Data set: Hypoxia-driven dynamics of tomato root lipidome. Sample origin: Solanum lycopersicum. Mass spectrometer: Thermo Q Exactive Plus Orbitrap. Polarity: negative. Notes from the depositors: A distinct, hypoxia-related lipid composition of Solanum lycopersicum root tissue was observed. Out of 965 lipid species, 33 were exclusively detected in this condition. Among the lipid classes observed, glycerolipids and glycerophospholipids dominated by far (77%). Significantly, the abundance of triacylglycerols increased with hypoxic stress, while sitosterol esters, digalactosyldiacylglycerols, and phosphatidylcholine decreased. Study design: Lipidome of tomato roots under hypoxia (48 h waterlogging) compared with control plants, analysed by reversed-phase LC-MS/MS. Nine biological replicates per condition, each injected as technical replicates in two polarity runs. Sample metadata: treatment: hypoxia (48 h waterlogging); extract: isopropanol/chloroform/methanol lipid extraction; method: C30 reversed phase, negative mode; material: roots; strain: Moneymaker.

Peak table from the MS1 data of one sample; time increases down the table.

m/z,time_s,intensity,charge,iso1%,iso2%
842.619,1378,6.9e4,-,-,-
416.227,1379,5.8e4,-,-,-
111.007,1379,5.8e4,-,-,-
113.023,1381,2.8e5,-,-,-
200.858,1381,1.3e5,-,-,-
336.856,1381,9.0e4,-,-,-
158.968,1381,7.5e4,-,-,-
260.916,1381,7.2e4,-,-,-
765.625,1381,6.9e4,-,-,-
115.960,1381,6.8e4,-,-,-
251.885,1381,6.2e4,-,-,-
333.856,1381,5.7e4,-,-,-
115.915,1381,5.6e4,-,-,-
294.950,1381,5.5e4,-,-,-
194.883,1381,5.1e4,-,-,-
145.049,1382,4.1e5,-,-,-
258.901,1382,2.0e5,-,-,-
213.910,1382,1.2e5,-,-,-
127.039,1382,1.1e5,-,-,-
102.931,1382,1.0e5,-,-,-
884.638,1382,8.6e4,1,62,-
210.916,1382,8.0e4,-,-,-
159.040,1382,6.6e4,-,-,-
334.855,1382,6.4e4,-,-,-
212.849,1382,6.0e4,-,-,-
209.849,1382,5.3e4,-,-,-
206.850,1382,5.2e4,-,-,-
248.960,1384,1.1e5,-,-,-
552.202,1384,8.3e4,-,-,-
438.209,1384,6.0e4,-,-,-
791.640,1384,5.4e4,-,-,-
800.618,1386,5.2e5,1,49,14
740.641,1386,1.3e5,1,47,-
808.628,1386,1.1e5,1,64,-
231.931,1387,3.5e5,-,-,-
180.972,1387,9.1e4,-,-,-
313.079,1387,7.6e4,-,-,-
239.059,1388,1.1e5,-,-,-
165.040,1388,7.1e4,-,-,-
223.028,1388,5.9e4,-,-,-
112.980,1389,1.9e5,-,-,-
101.634,1389,7.6e4,-,-,-
990.753,1393,6.0e4,1,54,-
981.717,1393,5.7e4,1,59,-
112.945,1393,2.1e5,-,-,-
112.980,1393,1.8e5,-,-,-
353.212,1393,1.1e5,-,-,-
112.998,1395,8.5e4,-,-,-
112.991,1395,5.2e4,-,-,-
127.039,1397,1.0e5,-,-,-
843.636,1398,6.4e4,-,-,-
158.909,1398,6.3e4,-,-,-
900.714,1400,7.4e4,1,63,-
176.912,1400,5.4e4,-,-,-
895.667,1401,1.2e5,1,65,19
158.892,1401,6.7e4,-,-,-
694.636,1403,3.8e5,1,52,11
826.633,1403,9.3e4,1,51,-
712.647,1403,6.5e4,-,-,-
158.982,1403,6.5e4,-,-,-
113.023,1405,2.8e5,-,-,-
184.889,1405,1.1e5,-,-,-
407.169,1405,1.0e5,-,-,-
762.623,1405,1.0e5,-,-,-
106.917,1405,9.5e4,-,-,-
930.725,1405,9.1e4,1,50,-
164.894,1405,8.7e4,-,-,-
808.613,1405,6.8e4,1,66,-
111.007,1405,6.7e4,-,-,-
483.196,1405,5.3e4,-,-,-
370.222,1406,4.7e5,-,-,-
222.878,1406,4.4e5,-,-,-
220.877,1406,3.4e5,-,-,-
134.893,1406,3.0e5,-,-,-
219.878,1406,2.8e5,-,-,-
138.018,1406,2.8e5,-,-,-
216.879,1406,2.6e5,-,-,-
162.892,1406,2.3e5,-,-,-
258.901,1406,1.9e5,-,-,-
160.892,1406,1.9e5,-,-,-
224.880,1406,1.8e5,-,-,-
221.878,1406,1.8e5,-,-,-
190.888,1406,1.8e5,-,-,-
112.980,1406,1.8e5,-,-,-
341.857,1406,1.8e5,-,-,-
218.877,1406,1.7e5,-,-,-
156.894,1406,1.5e5,-,-,-
261.914,1406,1.5e5,-,-,-
188.887,1406,1.3e5,-,-,-
200.858,1406,1.1e5,-,-,-
213.910,1406,1.1e5,-,-,-
102.931,1406,8.2e4,-,-,-
158.892,1406,8.2e4,-,-,-
183.897,1406,7.7e4,-,-,-
192.890,1406,7.6e4,-,-,-
336.856,1406,7.6e4,-,-,-
145.926,1406,7.4e4,-,-,-
158.968,1406,7.3e4,-,-,-
212.849,1406,6.6e4,-,-,-
332.827,1406,6.6e4,-,-,-
115.924,1406,6.5e4,-,-,-
146.927,1406,6.5e4,-,-,-
158.969,1406,6.5e4,-,-,-
251.885,1406,6.1e4,-,-,-
115.880,1406,6.0e4,-,-,-
343.853,1406,5.9e4,-,-,-
158.911,1406,5.9e4,-,-,-
196.878,1406,5.8e4,-,-,-
334.855,1406,5.8e4,-,-,-
333.856,1406,5.7e4,-,-,-
330.857,1406,5.7e4,-,-,-
144.959,1406,5.7e4,-,-,-
157.900,1406,5.7e4,-,-,-
210.848,1406,5.5e4,-,-,-
259.901,1406,5.4e4,-,-,-
115.915,1406,5.3e4,-,-,-
209.849,1406,5.2e4,-,-,-
668.620,1408,1.9e5,1,35,-
136.890,1408,9.8e4,-,-,-
128.927,1408,8.8e4,-,-,-
644.181,1408,7.1e4,1,44,-
201.940,1408,6.0e4,-,-,-
838.632,1409,2.5e5,1,58,17
724.646,1409,2.4e5,1,47,11
792.634,1409,7.7e4,1,68,-
112.998,1412,6.8e4,-,-,-
883.667,1418,3.1e5,1,54,17
898.699,1418,1.4e5,1,58,17
132.922,1418,3.8e5,-,-,-
952.738,1418,9.5e4,1,60,21
145.049,1424,4.4e5,-,-,-
116.919,1424,3.1e5,-,-,-
112.980,1424,1.1e5,-,-,-
974.564,1424,5.8e4,-,-,-
894.621,1424,5.6e4,1,59,-
975.563,1426,1.2e5,1,55,30
100.924,1426,8.9e4,-,-,-
127.039,1428,9.8e4,-,-,-
780.634,1429,1.6e5,1,56,-
188.887,1429,6.5e4,-,-,-
189.920,1431,3.1e5,-,-,-
112.980,1431,2.1e5,-,-,-
353.212,1431,1.0e5,-,-,-
552.202,1431,7.9e4,-,-,-
912.670,1431,7.3e4,-,-,-
158.967,1431,6.1e4,-,-,-
160.990,1431,5.8e4,-,-,-
158.981,1431,5.3e4,-,-,-
383.259,1432,4.1e5,1,29,-
194.929,1432,1.1e5,-,-,-
598.191,1432,9.2e4,1,32,-
134.921,1432,8.7e4,-,-,-
180.883,1432,5.8e4,-,-,-
156.980,1434,4.8e5,-,-,-
133.922,1434,3.1e5,-,-,-
117.918,1434,2.5e5,-,-,-
978.754,1434,8.0e4,1,61,-
158.981,1434,6.0e4,-,-,-
792.634,1436,2.7e5,1,59,14
101.932,1436,2.5e5,-,-,-
147.920,1436,2.4e5,-,-,-
437.206,1436,2.2e5,1,28,-
112.946,1436,1.9e5,-,-,-
838.624,1436,1.7e5,1,61,18
131.914,1436,1.3e5,-,-,-
112.998,1436,8.0e4,-,-,-
124.990,1436,6.1e4,-,-,-
128.927,1436,5.6e4,-,-,-
115.915,1436,5.5e4,-,-,-
113.925,1437,3.9e5,-,-,-
142.928,1437,2.5e5,-,-,-
236.083,1437,2.0e5,-,-,-
415.224,1437,1.9e5,1,32,10
112.981,1437,1.8e5,-,-,-
221.878,1437,1.5e5,-,-,-
127.039,1437,1.0e5,-,-,-
148.938,1437,1.0e5,-,-,-
189.888,1437,7.5e4,-,-,-
343.853,1437,7.4e4,-,-,-
102.931,1437,7.3e4,-,-,-
193.931,1437,6.3e4,-,-,-
158.969,1437,5.6e4,-,-,-
101.940,1437,5.4e4,-,-,-
136.890,1439,9.2e4,-,-,-
173.925,1439,7.1e4,-,-,-
940.702,1439,6.9e4,-,-,-
209.849,1439,6.6e4,-,-,-
210.848,1439,6.0e4,-,-,-
138.018,1441,2.8e5,-,-,-
216.879,1441,2.6e5,-,-,-
162.892,1441,2.3e5,-,-,-
112.945,1441,1.9e5,-,-,-
224.880,1441,1.6e5,-,-,-
118.926,1441,1.5e5,-,-,-
112.990,1441,8.7e4,-,-,-
192.890,1441,8.2e4,-,-,-
101.923,1441,7.2e4,-,-,-
677.552,1441,6.5e4,1,50,-
271.016,1441,6.0e4,-,-,-
329.902,1441,6.0e4,-,-,-
170.832,1441,5.3e4,-,-,-
333.856,1441,5.3e4,-,-,-
222.878,1442,4.5e5,-,-,-
118.923,1442,4.0e5,-,-,-
220.877,1442,2.9e5,-,-,-
219.878,1442,2.8e5,-,-,-
551.199,1442,2.8e5,-,-,-
100.925,1442,2.4e5,-,-,-
145.930,1442,1.9e5,-,-,-
112.987,1442,1.9e5,-,-,-
258.901,1442,1.7e5,-,-,-
190.888,1442,1.7e5,-,-,-
114.988,1442,1.6e5,-,-,-
160.917,1442,1.5e5,-,-,-
130.928,1442,1.4e5,-,-,-
159.893,1442,1.4e5,-,-,-
160.892,1442,1.4e5,-,-,-
156.894,1442,1.4e5,-,-,-
188.887,1442,1.3e5,-,-,-
643.179,1442,1.2e5,1,49,-
187.888,1442,1.2e5,-,-,-
407.169,1442,1.0e5,1,23,-
184.889,1442,1.0e5,-,-,-
164.895,1442,9.6e4,-,-,-
158.892,1442,9.2e4,-,-,-
200.858,1442,8.8e4,-,-,-
118.935,1442,8.1e4,-,-,-
161.893,1442,8.0e4,-,-,-
206.883,1442,7.9e4,-,-,-
210.916,1442,7.4e4,-,-,-
193.038,1442,7.4e4,-,-,-
336.856,1442,7.3e4,-,-,-
186.887,1442,7.1e4,-,-,-
236.930,1442,6.7e4,-,-,-
100.945,1442,6.6e4,-,-,-
233.930,1442,6.5e4,-,-,-
146.926,1442,6.3e4,-,-,-
288.865,1442,6.0e4,-,-,-
159.039,1442,5.5e4,-,-,-
115.915,1442,5.5e4,-,-,-
257.908,1442,5.4e4,-,-,-
334.855,1442,5.3e4,-,-,-
115.924,1442,5.2e4,-,-,-
134.893,1444,3.0e5,-,-,-
114.933,1444,2.5e5,-,-,-
597.189,1444,2.4e5,-,-,-
248.960,1444,2.0e5,-,-,-
342.855,1444,1.7e5,-,-,-
218.877,1444,1.6e5,-,-,-
341.857,1444,1.5e5,-,-,-
213.910,1444,1.1e5,-,-,-
183.897,1444,9.1e4,-,-,-
180.972,1444,8.7e4,-,-,-
228.905,1444,8.7e4,-,-,-
290.866,1444,8.4e4,-,-,-
340.860,1444,7.0e4,-,-,-
157.900,1444,6.9e4,-,-,-
251.885,1444,6.8e4,-,-,-
222.030,1444,6.5e4,-,-,-
332.827,1444,5.7e4,-,-,-
193.027,1444,5.6e4,-,-,-
203.883,1444,5.3e4,-,-,-
158.990,1444,5.3e4,-,-,-
197.963,1444,5.2e4,-,-,-
113.023,1445,2.8e5,-,-,-
814.634,1445,1.4e5,1,59,-
143.034,1445,1.2e5,-,-,-
371.224,1445,1.0e5,-,-,-
299.919,1445,7.0e4,-,-,-
313.079,1445,6.8e4,-,-,-
111.007,1445,5.8e4,-,-,-
980.777,1445,5.2e4,-,-,-
928.702,1447,3.6e5,1,51,19
754.657,1447,3.3e5,1,58,13
822.644,1447,1.5e5,1,49,-
239.060,1447,8.4e4,-,-,-
868.634,1447,7.8e4,1,53,-
112.998,1447,7.7e4,-,-,-
165.040,1447,5.4e4,-,-,-
966.753,1449,7.6e4,1,77,-
145.050,1450,5.0e5,-,-,-
105.018,1450,6.7e4,-,-,-
912.715,1453,7.3e4,1,53,-
983.732,1455,1.5e5,1,68,23
840.649,1457,1.9e5,1,59,16
127.039,1458,8.8e4,-,-,-
146.922,1460,3.8e5,-,-,-
991.746,1460,1.4e5,1,61,23
117.935,1461,3.4e5,-,-,-
138.018,1462,3.1e5,-,-,-
726.662,1462,2.1e5,1,58,-
112.980,1462,1.5e5,-,-,-
708.651,1462,8.3e4,-,-,-
852.649,1464,2.8e5,1,52,13
112.945,1464,1.9e5,-,-,-
101.932,1464,1.3e5,-,-,-
384.263,1464,1.3e5,-,-,-
160.892,1464,1.1e5,-,-,-
112.998,1464,8.4e4,-,-,-
161.893,1464,6.5e4,-,-,-
416.228,1464,5.6e4,-,-,-
212.910,1466,5.7e5,-,-,-
145.922,1466,3.2e5,-,-,-
222.878,1466,3.1e5,-,-,-
133.922,1466,2.1e5,1,9,-
220.877,1466,2.1e5,-,-,-
216.879,1466,2.0e5,-,-,-
100.925,1466,1.7e5,-,-,-
117.918,1466,1.4e5,-,-,-
162.892,1466,1.4e5,-,-,-
221.878,1466,1.4e5,-,-,-
248.960,1466,1.1e5,-,-,-
187.888,1466,9.7e4,-,-,-
159.893,1466,9.2e4,-,-,-
131.914,1466,8.8e4,-,-,-
643.178,1466,8.1e4,1,61,-
258.901,1466,7.7e4,-,-,-
299.919,1466,7.7e4,-,-,-
180.972,1466,7.5e4,-,-,-
186.887,1466,7.3e4,-,-,-
682.636,1466,7.1e4,1,59,-
134.921,1466,6.8e4,-,-,-
189.888,1466,6.6e4,-,-,-
290.866,1466,6.5e4,-,-,-
213.910,1466,5.9e4,-,-,-
336.856,1466,5.7e4,-,-,-
117.927,1467,4.5e5,1,9,6
916.702,1467,2.8e5,1,54,23
219.878,1467,2.2e5,-,-,-
103.039,1467,2.0e5,-,-,-
189.920,1467,2.0e5,-,-,-
114.933,1467,1.9e5,-,-,-
142.928,1467,1.6e5,-,-,-
218.877,1467,1.3e5,-,-,-
190.888,1467,1.3e5,-,-,-
224.880,1467,1.2e5,-,-,-
145.930,1467,1.2e5,-,-,-
113.024,1467,1.1e5,-,-,-
738.662,1467,9.6e4,-,-,-
188.887,1467,9.6e4,-,-,-
130.928,1467,9.4e4,-,-,-
156.894,1467,8.5e4,-,-,-
184.889,1467,7.5e4,-,-,-
206.850,1467,7.3e4,-,-,-
192.890,1467,6.0e4,-,-,-
164.894,1467,5.8e4,-,-,-
340.860,1467,5.2e4,-,-,-
383.259,1469,4.6e5,-,-,-
134.893,1469,2.6e5,-,-,-
160.917,1469,9.9e4,-,-,-
136.890,1469,8.4e4,-,-,-
209.849,1469,6.6e4,-,-,-
212.849,1470,1.1e5,-,-,-
112.998,1470,7.8e4,-,-,-
214.851,1470,5.4e4,-,-,-
210.848,1472,8.0e4,-,-,-
124.990,1472,5.3e4,-,-,-
145.049,1473,4.0e5,-,-,-
112.980,1473,2.0e5,-,-,-
793.656,1473,7.5e4,1,51,-
839.663,1473,6.9e4,-,-,-
908.637,1473,5.5e4,-,-,-
437.206,1475,1.5e5,1,30,-
885.683,1475,7.7e4,1,57,-
118.926,1476,9.8e4,-,-,-
237.080,1476,7.4e4,-,-,-
156.980,1478,2.9e5,-,-,-
113.925,1478,2.2e5,-,-,-
112.981,1478,1.5e5,-,-,-
127.039,1478,9.9e4,-,-,-
768.672,1478,7.4e4,-,-,-
926.686,1478,5.8e4,1,63,-
116.920,1479,5.3e5,-,-,-
226.978,1479,4.5e5,-,-,-
145.049,1479,4.0e5,-,-,-
551.199,1479,2.0e5,1,27,-
415.224,1479,2.0e5,-,-,-
597.189,1479,1.5e5,1,35,-
726.662,1479,1.2e5,1,51,-
407.169,1479,1.0e5,1,34,-
248.960,1479,8.9e4,-,-,-
112.998,1479,8.5e4,-,-,-
118.935,1479,6.3e4,-,-,-
113.023,1481,2.5e5,-,-,-
997.748,1481,1.7e5,1,63,24
353.212,1481,1.2e5,-,-,-
845.652,1481,9.9e4,1,56,24
111.007,1481,5.9e4,-,-,-
738.662,1485,2.4e5,1,44,16
239.060,1487,8.7e4,-,-,-
165.040,1487,6.2e4,-,-,-
313.079,1487,5.8e4,-,-,-
158.977,1488,8.9e4,-,-,-
116.919,1489,3.9e5,-,-,-
817.651,1489,6.1e4,1,69,-
117.935,1491,3.4e5,-,-,-
942.717,1493,3.0e5,1,53,19
158.892,1493,6.5e4,-,-,-
483.196,1493,5.3e4,-,-,-
145.049,1494,4.0e5,-,-,-
